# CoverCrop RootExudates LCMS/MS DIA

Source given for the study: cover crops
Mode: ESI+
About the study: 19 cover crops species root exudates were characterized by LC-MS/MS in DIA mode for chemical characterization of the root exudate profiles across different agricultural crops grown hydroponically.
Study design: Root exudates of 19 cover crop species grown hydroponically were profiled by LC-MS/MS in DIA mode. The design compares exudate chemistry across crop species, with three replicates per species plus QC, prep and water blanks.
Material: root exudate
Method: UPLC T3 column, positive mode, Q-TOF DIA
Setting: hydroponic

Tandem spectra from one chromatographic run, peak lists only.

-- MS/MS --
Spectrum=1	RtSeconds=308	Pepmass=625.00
121.0288	26
149.0237	100
204.9810	16
207.0658	56
229.0479	45
354.1893	22
421.1110	43
563.3781	19
597.3456	58
598.3495	16

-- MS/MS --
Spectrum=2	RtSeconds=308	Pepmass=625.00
121.0288	26
149.0236	100
204.9811	16
207.0654	53
229.0476	39
265.1073	12
354.1889	23
421.1105	40
563.3772	18
597.3457	40

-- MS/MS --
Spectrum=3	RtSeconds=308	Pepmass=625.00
121.0288	26
149.0237	100
204.9811	16
207.0658	51
229.0481	33
354.1890	27
421.1107	42
428.2311	13
563.3785	19
597.3461	28

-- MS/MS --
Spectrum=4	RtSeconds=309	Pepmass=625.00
121.0287	25
149.0235	100
204.9812	17
207.0656	47
229.0488	25
354.1889	31
421.1104	52
428.2303	19
563.3777	18
597.3456	25

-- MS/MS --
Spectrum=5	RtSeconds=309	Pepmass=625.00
121.0287	24
149.0237	100
207.0658	47
229.0505	19
354.1893	37
421.1109	67
428.2307	23
479.1530	22
563.3773	21
597.3453	39

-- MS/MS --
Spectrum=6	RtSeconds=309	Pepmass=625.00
121.0290	23
149.0239	100
207.0661	48
354.1896	49
365.1940	31
421.1113	72
479.1534	35
563.3781	27
597.3469	78
611.3254	22

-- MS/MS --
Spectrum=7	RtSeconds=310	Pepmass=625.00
149.0238	69
207.0656	31
354.1891	38
365.1938	29
421.1111	40
479.1527	36
563.3779	23
597.3463	100
598.3494	27
611.3243	23

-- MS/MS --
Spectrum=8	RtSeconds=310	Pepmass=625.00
149.0238	49
207.0656	22
265.1075	15
305.1009	20
354.1890	19
421.1115	15
479.1531	33
597.3459	100
598.3491	27
611.3251	20

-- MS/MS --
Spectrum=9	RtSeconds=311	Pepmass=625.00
149.0239	67
207.0658	29
265.1079	23
305.1002	27
354.1896	23
471.2203	28
479.1527	46
597.3457	100
598.3496	27
611.3254	26

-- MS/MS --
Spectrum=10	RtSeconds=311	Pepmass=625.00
149.0237	100
207.0657	49
265.1076	42
305.1007	43
354.1890	38
421.1110	30
471.2203	50
479.1535	62
597.3458	91
611.3255	37

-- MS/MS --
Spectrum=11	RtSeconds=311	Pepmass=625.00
149.0238	100
207.0659	49
265.1074	45
305.1002	46
354.1892	42
421.1108	39
471.2208	40
479.1531	55
597.3453	42
611.3257	29

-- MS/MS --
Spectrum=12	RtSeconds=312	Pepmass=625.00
121.0287	24
149.0238	100
207.0658	59
226.1598	27
265.1078	52
305.1007	44
354.1895	43
421.1113	48
471.2204	22
479.1538	52

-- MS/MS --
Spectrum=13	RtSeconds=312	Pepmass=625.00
121.0287	23
149.0238	100
207.0657	60
226.1589	27
265.1076	55
278.1373	20
305.1000	45
354.1891	37
421.1106	49
479.1531	52

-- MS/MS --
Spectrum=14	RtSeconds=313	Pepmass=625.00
121.0289	21
149.0239	100
207.0661	62
226.1597	30
265.1081	59
278.1377	25
305.1012	48
354.1897	29
421.1114	47
479.1535	50

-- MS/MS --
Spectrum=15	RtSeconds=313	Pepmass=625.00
121.0285	25
149.0237	100
207.0659	62
226.1598	28
265.1077	54
278.1372	31
305.1003	53
331.2088	20
421.1108	36
479.1532	54

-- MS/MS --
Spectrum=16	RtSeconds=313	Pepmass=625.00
149.0240	100
207.0661	56
226.1592	27
265.1080	49
278.1373	37
305.1004	53
331.2093	28
421.1110	25
479.1531	53
563.3785	25

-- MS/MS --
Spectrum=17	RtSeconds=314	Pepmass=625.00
149.0239	100
207.0657	48
226.1590	23
265.1077	47
278.1375	40
305.1001	41
331.2092	33
450.2435	30
479.1529	53
563.3770	22

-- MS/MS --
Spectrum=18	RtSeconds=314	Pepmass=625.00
130.0296	25
148.0398	26
149.0240	100
207.0660	47
265.1080	47
278.1371	31
305.1005	25
331.2088	31
450.2437	49
479.1536	57

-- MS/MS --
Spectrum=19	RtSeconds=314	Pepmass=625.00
130.0292	38
148.0396	39
149.0240	100
207.0658	49
265.1073	47
331.2088	25
421.1103	27
450.2435	76
450.7448	32
479.1524	57

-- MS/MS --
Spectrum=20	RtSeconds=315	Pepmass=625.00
130.0291	46
148.0399	47
149.0239	100
207.0657	44
265.1077	44
331.2094	25
421.1108	31
450.2437	77
450.7451	30
479.1529	57

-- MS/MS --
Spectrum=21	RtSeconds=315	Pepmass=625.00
130.0289	49
148.0396	52
149.0238	100
207.0656	41
265.1078	40
331.2094	31
421.1109	35
450.2431	50
450.7451	21
479.1526	59

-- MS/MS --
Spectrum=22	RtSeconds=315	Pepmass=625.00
130.0293	49
148.0400	50
149.0240	100
207.0657	44
229.0501	25
265.1079	40
331.2097	42
421.1110	40
450.2437	29
479.1529	67

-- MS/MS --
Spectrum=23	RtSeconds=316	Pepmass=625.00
130.0291	40
148.0398	42
149.0239	100
207.0657	51
229.0491	34
265.1075	43
331.2093	53
421.1110	46
479.1525	83
480.1562	18

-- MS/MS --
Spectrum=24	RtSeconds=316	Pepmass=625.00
130.0290	27
148.0400	27
149.0237	88
207.0656	57
229.0480	42
265.1078	44
331.2091	58
421.1101	48
479.1520	100
480.1559	21

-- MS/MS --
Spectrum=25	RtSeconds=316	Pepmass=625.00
123.0552	21
149.0236	68
205.1338	13
207.0655	56
229.0478	44
265.1075	40
331.2096	59
421.1108	46
479.1522	100
480.1562	21

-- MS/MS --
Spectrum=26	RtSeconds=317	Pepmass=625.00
123.0553	23
149.0239	65
205.1336	15
207.0659	57
229.0480	46
265.1080	40
331.2094	67
421.1113	48
479.1525	100
480.1558	21

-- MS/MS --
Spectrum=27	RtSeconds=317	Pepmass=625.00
123.0556	20
149.0237	62
207.0657	60
229.0479	47
265.1079	39
331.2096	82
332.2127	13
421.1105	46
479.1526	100
480.1562	21

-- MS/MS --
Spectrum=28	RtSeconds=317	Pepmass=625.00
149.0240	58
207.0660	57
229.0482	44
265.1078	37
331.2095	96
332.2126	16
363.1421	16
421.1112	40
479.1528	100
480.1568	21

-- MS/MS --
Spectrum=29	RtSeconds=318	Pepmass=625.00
149.0238	53
207.0658	51
229.0481	36
265.1078	35
331.2097	100
332.2129	16
363.1425	22
421.1108	34
479.1530	95
480.1568	21

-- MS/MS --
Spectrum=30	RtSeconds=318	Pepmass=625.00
149.0236	45
207.0660	45
229.0486	30
265.1079	34
331.2097	95
332.2133	15
363.1427	25
421.1112	28
479.1528	100
480.1569	21

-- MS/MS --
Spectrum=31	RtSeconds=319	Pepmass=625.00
149.0238	38
207.0659	40
229.0486	20
238.1591	12
265.1079	33
331.2096	78
363.1422	24
421.1108	18
479.1526	100
480.1568	22

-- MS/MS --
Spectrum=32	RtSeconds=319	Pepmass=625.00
149.0238	31
207.0663	32
229.0496	12
238.1592	12
265.1080	32
331.2099	64
363.1427	21
421.1113	12
479.1533	100
480.1573	22

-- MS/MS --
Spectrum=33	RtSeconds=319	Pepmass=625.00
149.0238	26
207.0660	29
238.1587	12
265.1077	30
331.2093	66
363.1425	17
472.2554	13
479.1526	100
480.1562	21
563.3773	12

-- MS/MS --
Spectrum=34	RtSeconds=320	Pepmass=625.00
149.0240	26
207.0659	29
226.1594	16
265.1080	32
331.2097	82
363.1422	13
472.2567	28
479.1531	100
480.1574	22
563.3785	17

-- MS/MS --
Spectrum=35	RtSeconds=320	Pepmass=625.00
149.0238	26
207.0658	30
226.1591	21
265.1075	32
331.2095	93
472.2566	58
472.7582	24
479.1527	100
480.1565	22
563.3780	20

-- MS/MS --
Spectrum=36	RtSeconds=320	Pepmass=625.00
91.0547	15
149.0238	26
207.0657	29
226.1590	19
265.1076	31
331.2093	77
472.2563	76
472.7584	33
479.1527	100
480.1566	20

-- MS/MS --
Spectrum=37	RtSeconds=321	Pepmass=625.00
91.0549	17
147.0446	16
149.0238	23
207.0660	29
265.1077	28
331.2100	50
472.2567	59
472.7594	27
479.1532	100
480.1570	20

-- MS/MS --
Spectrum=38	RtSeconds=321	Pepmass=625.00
91.0546	14
149.0238	23
207.0656	28
265.1076	27
331.2094	37
363.1427	16
472.2564	34
472.7586	15
479.1527	100
480.1569	21

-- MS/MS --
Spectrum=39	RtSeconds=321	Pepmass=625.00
91.0545	14
149.0236	25
207.0658	31
238.1597	14
265.1077	27
331.2095	35
363.1429	17
472.2566	18
479.1529	100
480.1566	21

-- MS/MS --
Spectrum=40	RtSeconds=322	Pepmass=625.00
149.0239	30
207.0655	36
226.1592	15
238.1592	25
265.1083	29
331.2094	40
363.1427	15
479.1530	100
480.1570	22
563.3784	14

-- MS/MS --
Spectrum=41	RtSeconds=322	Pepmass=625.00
149.0238	38
207.0659	49
226.1593	32
238.1589	45
265.1077	36
331.2097	39
387.2004	27
479.1528	100
480.1567	21
563.3789	23

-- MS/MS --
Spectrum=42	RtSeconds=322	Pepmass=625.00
91.0544	22
149.0236	45
207.0657	58
226.1593	59
238.1590	57
265.1080	47
331.2086	32
387.2000	40
405.1165	27
479.1529	100

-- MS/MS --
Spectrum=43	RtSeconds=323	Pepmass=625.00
84.9600	25
149.0238	47
207.0662	63
226.1596	82
238.1594	52
265.1075	49
321.1674	28
387.1998	54
405.1168	28
479.1536	100

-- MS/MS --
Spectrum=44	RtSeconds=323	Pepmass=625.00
84.9602	27
149.0240	53
207.0660	69
226.1595	73
238.1587	37
265.1081	67
321.1681	29
387.1997	55
405.1171	29
479.1540	100

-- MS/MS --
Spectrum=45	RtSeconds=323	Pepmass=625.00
84.9602	27
110.0607	23
149.0236	51
207.0656	60
226.1595	54
260.1263	25
265.1079	74
387.1993	38
405.1160	28
479.1534	100

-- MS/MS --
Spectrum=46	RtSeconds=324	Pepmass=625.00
84.9603	26
149.0237	58
201.0473	26
207.0658	73
226.1593	38
265.1082	91
363.1428	28
387.1999	30
405.1174	30
479.1533	100

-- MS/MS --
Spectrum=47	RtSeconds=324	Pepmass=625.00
84.9603	30
149.0240	65
207.0661	79
226.1600	31
265.1078	100
279.0939	30
363.1428	65
405.1165	31
451.2790	33
479.1537	94

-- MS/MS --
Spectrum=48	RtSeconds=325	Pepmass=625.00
149.0236	74
201.0477	30
207.0657	84
265.1078	100
279.0938	31
363.1429	100
387.1985	30
451.2781	37
479.1524	81
494.2701	55

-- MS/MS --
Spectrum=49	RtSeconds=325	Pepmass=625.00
84.9605	20
149.0239	53
207.0660	56
226.1596	21
265.1080	66
289.2281	25
363.1423	100
479.1531	53
494.2702	74
494.7721	31

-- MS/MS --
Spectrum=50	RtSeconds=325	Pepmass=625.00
133.0872	18
149.0240	42
207.0659	44
265.1078	46
289.2286	18
363.1420	86
364.1460	17
479.1533	44
494.2702	100
494.7719	45

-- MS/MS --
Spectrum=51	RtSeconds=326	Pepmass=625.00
133.0866	16
149.0238	36
207.0659	34
238.1587	15
265.1078	33
363.1423	73
479.1531	41
494.2696	100
494.7719	47
495.2728	15

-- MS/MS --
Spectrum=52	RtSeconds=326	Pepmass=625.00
133.0865	15
149.0239	41
207.0658	36
238.1591	21
265.1074	32
363.1424	64
479.1530	49
494.2704	100
494.7721	43
495.2721	14

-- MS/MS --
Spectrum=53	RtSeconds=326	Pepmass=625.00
149.0237	66
207.0659	58
238.1596	41
247.2173	25
265.1082	55
363.1432	78
479.1537	94
494.2708	100
494.7723	43
501.2601	24

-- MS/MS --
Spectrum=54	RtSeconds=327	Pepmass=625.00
149.0237	62
207.0657	60
223.1358	29
238.1594	43
240.1745	36
247.2174	29
265.1077	61
363.1424	63
479.1532	100
494.2701	52

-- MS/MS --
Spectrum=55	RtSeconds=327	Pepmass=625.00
149.0238	58
207.0661	63
222.1292	30
229.0486	36
238.1592	41
240.1750	43
247.2177	27
265.1082	58
363.1430	73
479.1536	100

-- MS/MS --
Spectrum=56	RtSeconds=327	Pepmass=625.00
149.0240	56
207.0658	59
222.1282	23
229.0486	42
238.1594	34
240.1752	40
254.2116	21
265.1082	58
363.1423	100
479.1533	96

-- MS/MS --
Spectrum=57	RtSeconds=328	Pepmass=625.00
149.0241	38
207.0660	41
229.0487	33
238.1595	23
240.1754	23
265.1080	39
363.1425	100
364.1455	17
411.1270	16
479.1537	70

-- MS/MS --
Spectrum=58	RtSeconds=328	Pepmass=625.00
149.0240	32
207.0658	33
229.0491	29
238.1605	18
240.1757	14
265.1085	28
363.1421	100
364.1454	18
411.1270	14
479.1538	56

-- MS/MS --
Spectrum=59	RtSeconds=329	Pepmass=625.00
149.0239	28
207.0662	31
226.1590	12
229.0494	27
238.1599	14
265.1078	25
363.1425	100
364.1457	19
411.1271	13
479.1537	53

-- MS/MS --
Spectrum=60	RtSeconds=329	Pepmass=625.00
149.0239	29
207.0658	32
226.1592	14
229.0498	30
265.1084	25
363.1425	100
364.1462	18
411.1275	15
479.1530	56
480.1583	13

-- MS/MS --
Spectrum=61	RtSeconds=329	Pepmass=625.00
149.0235	32
207.0655	35
226.1596	14
229.0506	32
265.1072	22
363.1418	100
364.1451	18
411.1271	18
479.1529	61
488.1716	14

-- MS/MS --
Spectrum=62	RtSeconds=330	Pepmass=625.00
149.0235	32
207.0661	37
226.1592	14
229.0528	33
265.1078	20
289.2282	16
363.1422	100
364.1460	18
411.1279	17
479.1532	59

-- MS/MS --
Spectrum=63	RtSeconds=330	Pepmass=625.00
149.0239	31
207.0662	34
229.0535	29
265.1075	18
289.2286	21
363.1422	100
364.1458	18
411.1281	15
479.1537	61
516.2827	27

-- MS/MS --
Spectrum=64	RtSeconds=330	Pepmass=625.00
149.0240	31
207.0658	32
229.0540	24
265.1080	18
289.2285	23
363.1421	100
364.1463	18
479.1534	63
516.2830	46
516.7853	23

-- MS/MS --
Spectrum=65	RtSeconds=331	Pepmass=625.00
149.0239	29
207.0660	32
229.0530	20
265.1079	18
289.2285	18
363.1422	100
364.1460	19
479.1533	66
516.2833	59
516.7844	28

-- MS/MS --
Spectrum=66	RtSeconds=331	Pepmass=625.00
149.0238	26
207.0661	28
229.0512	16
247.0586	15
265.1078	20
363.1424	100
364.1466	18
479.1535	65
516.2832	52
516.7854	26

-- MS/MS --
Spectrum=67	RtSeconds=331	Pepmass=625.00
149.0241	26
207.0661	27
247.0589	15
265.1080	20
363.1422	100
364.1459	18
479.1533	61
480.1572	13
516.2835	33
516.7847	15

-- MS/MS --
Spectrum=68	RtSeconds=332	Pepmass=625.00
149.0238	27
207.0659	27
229.0493	11
247.0582	15
265.1078	24
363.1417	100
364.1454	17
479.1530	62
480.1570	13
516.2829	16

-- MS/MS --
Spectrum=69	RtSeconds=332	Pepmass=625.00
149.0240	29
207.0658	31
229.0491	12
247.0588	15
265.1084	26
363.1423	100
364.1466	17
431.2259	17
479.1538	65
480.1569	14

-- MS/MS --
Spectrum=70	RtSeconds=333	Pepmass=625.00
149.0237	30
207.0657	32
229.0479	14
247.0582	16
265.1079	29
363.1423	100
364.1456	17
431.2253	21
479.1532	68
480.1566	14

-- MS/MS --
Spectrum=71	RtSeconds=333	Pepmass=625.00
149.0243	36
207.0659	36
265.1080	31
334.1079	57
335.1030	23
352.1187	29
363.1421	100
384.1450	21
431.2258	18
479.1534	70

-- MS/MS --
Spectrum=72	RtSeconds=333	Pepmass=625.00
149.0237	21
207.0660	23
265.1078	18
307.0973	18
334.1080	100
335.1027	40
352.1189	51
363.1425	46
384.1449	36
479.1533	41

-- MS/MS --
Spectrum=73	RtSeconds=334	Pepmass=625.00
207.0661	13
281.0450	12
307.0972	18
316.0981	18
334.1082	100
335.1030	39
352.1188	50
363.1424	20
384.1450	37
479.1537	24

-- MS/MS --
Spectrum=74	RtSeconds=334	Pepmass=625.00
207.0660	12
281.0455	12
307.0971	18
316.0974	16
334.1080	100
335.1028	40
352.1186	53
363.1422	13
384.1447	37
479.1530	25

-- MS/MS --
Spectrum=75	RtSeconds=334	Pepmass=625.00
207.0658	16
265.1073	16
307.0969	18
316.0975	16
334.1078	100
335.1028	38
352.1184	51
363.1422	16
384.1446	36
479.1532	35

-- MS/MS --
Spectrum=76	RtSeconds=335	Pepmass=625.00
149.0237	27
207.0660	29
265.1075	33
307.0961	18
334.1078	100
335.1026	39
352.1186	51
363.1422	29
384.1449	37
479.1530	67

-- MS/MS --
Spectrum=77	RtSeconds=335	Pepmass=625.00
149.0236	40
207.0654	43
265.1078	53
334.1078	65
335.1029	26
352.1184	34
363.1426	39
384.1449	25
479.1527	100
538.2950	42

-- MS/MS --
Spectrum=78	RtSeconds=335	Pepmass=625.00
149.0237	43
207.0658	45
240.1752	22
265.1079	52
334.1077	22
363.1420	34
479.1529	100
480.1565	21
538.2955	73
538.7982	38

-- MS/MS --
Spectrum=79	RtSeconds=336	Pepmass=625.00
149.0238	51
207.0658	54
240.1750	31
265.1077	57
363.1422	40
403.1008	22
479.1531	100
480.1569	21
538.2956	95
538.7979	47

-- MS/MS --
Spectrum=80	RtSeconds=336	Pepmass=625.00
149.0238	61
207.0662	61
229.0481	26
240.1755	31
265.1080	64
363.1426	42
403.1012	29
479.1534	100
538.2961	65
538.7985	32

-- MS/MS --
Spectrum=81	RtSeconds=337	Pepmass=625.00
149.0240	65
207.0661	63
229.0479	27
238.1595	29
240.1754	26
265.1077	66
363.1426	38
403.1009	30
479.1529	100
538.2961	30

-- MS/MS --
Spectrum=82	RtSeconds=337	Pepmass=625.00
149.0238	59
207.0659	56
229.0479	26
238.1592	23
265.1077	66
309.2906	24
363.1416	29
403.1006	25
479.1531	100
480.1568	22

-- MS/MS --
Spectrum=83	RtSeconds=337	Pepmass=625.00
149.0239	50
207.0659	52
229.0480	20
238.1597	16
265.1079	65
309.2904	19
363.1423	22
403.1007	20
479.1530	100
480.1570	21

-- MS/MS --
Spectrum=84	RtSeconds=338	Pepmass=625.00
149.0240	45
207.0660	47
229.0480	16
238.1593	9
265.1078	65
309.2908	12
363.1428	17
403.1009	16
479.1534	100
480.1565	21

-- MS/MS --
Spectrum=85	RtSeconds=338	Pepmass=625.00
149.0237	43
207.0657	47
229.0477	14
240.1754	9
265.1075	64
266.1112	10
363.1419	12
403.1005	16
479.1528	100
480.1567	21

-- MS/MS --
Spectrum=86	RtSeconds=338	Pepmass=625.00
149.0239	41
207.0657	46
229.0481	12
265.1076	64
266.1114	10
276.1031	10
318.1349	10
403.1007	17
479.1529	100
480.1569	21

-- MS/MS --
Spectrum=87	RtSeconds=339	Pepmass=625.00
149.0240	39
207.0659	45
208.1123	10
265.1078	67
266.1113	10
318.1347	15
403.1003	17
479.1530	100
480.1568	21
564.3630	11

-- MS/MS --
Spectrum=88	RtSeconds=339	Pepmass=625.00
149.0238	37
207.0661	44
208.1125	20
222.1284	11
265.1078	73
318.1351	15
403.1005	15
479.1529	100
480.1573	23
564.3632	12

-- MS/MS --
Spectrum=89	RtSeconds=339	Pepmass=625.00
149.0238	33
207.0659	42
208.1127	29
222.1284	21
265.1080	69
318.1348	11
403.1003	13
479.1526	100
480.1565	21
564.3615	11

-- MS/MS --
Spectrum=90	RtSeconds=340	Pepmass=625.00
149.0240	36
207.0660	42
208.1127	38
222.1286	28
265.1080	67
266.1113	10
403.1005	11
479.1533	100
480.1571	22
560.3093	16

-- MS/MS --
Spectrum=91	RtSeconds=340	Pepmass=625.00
149.0238	38
207.0660	43
208.1127	39
222.1286	32
265.1079	65
469.1114	13
479.1532	100
480.1570	21
560.3095	26
560.8104	12

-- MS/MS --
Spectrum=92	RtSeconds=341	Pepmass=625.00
149.0240	44
207.0659	45
208.1128	36
222.1283	28
265.1079	65
469.1114	24
479.1530	100
480.1564	21
560.3092	26
560.8116	13

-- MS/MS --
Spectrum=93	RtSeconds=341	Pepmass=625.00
149.0240	46
207.0660	45
208.1129	29
222.1284	21
237.0765	19
265.1078	63
469.1114	38
479.1534	100
480.1571	21
560.3094	19

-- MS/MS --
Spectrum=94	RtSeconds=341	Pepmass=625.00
149.0235	50
193.0499	17
207.0657	46
208.1125	20
222.1280	15
237.0761	32
265.1077	66
469.1109	61
479.1532	100
480.1572	22

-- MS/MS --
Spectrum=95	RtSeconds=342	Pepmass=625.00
149.0239	50
193.0503	25
207.0663	45
208.1128	12
237.0765	49
265.1077	64
469.1115	100
470.1150	22
479.1532	100
480.1570	21

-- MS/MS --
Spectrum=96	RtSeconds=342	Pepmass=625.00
149.0238	39
193.0502	27
207.0661	31
237.0766	51
240.1747	8
265.1078	47
469.1113	100
470.1150	22
479.1534	71
480.1569	14

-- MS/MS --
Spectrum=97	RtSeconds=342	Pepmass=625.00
149.0240	35
193.0503	26
207.0658	28
237.0765	51
240.1751	12
265.1079	46
469.1113	100
470.1147	23
479.1532	67
480.1573	14

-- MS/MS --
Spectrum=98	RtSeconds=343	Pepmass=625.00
149.0239	37
193.0502	27
207.0659	33
237.0766	51
240.1752	19
265.1078	56
469.1110	100
470.1143	20
479.1528	79
480.1568	16

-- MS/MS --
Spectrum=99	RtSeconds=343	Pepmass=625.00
149.0237	46
193.0499	19
207.0657	45
237.0769	36
240.1757	28
265.1080	69
276.1028	24
469.1112	72
479.1534	100
480.1576	21

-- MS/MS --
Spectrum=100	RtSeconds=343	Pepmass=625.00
149.0238	47
207.0658	49
240.1760	26
265.1078	70
276.1026	38
420.2325	17
469.1112	29
479.1530	100
480.1569	21
537.1947	17
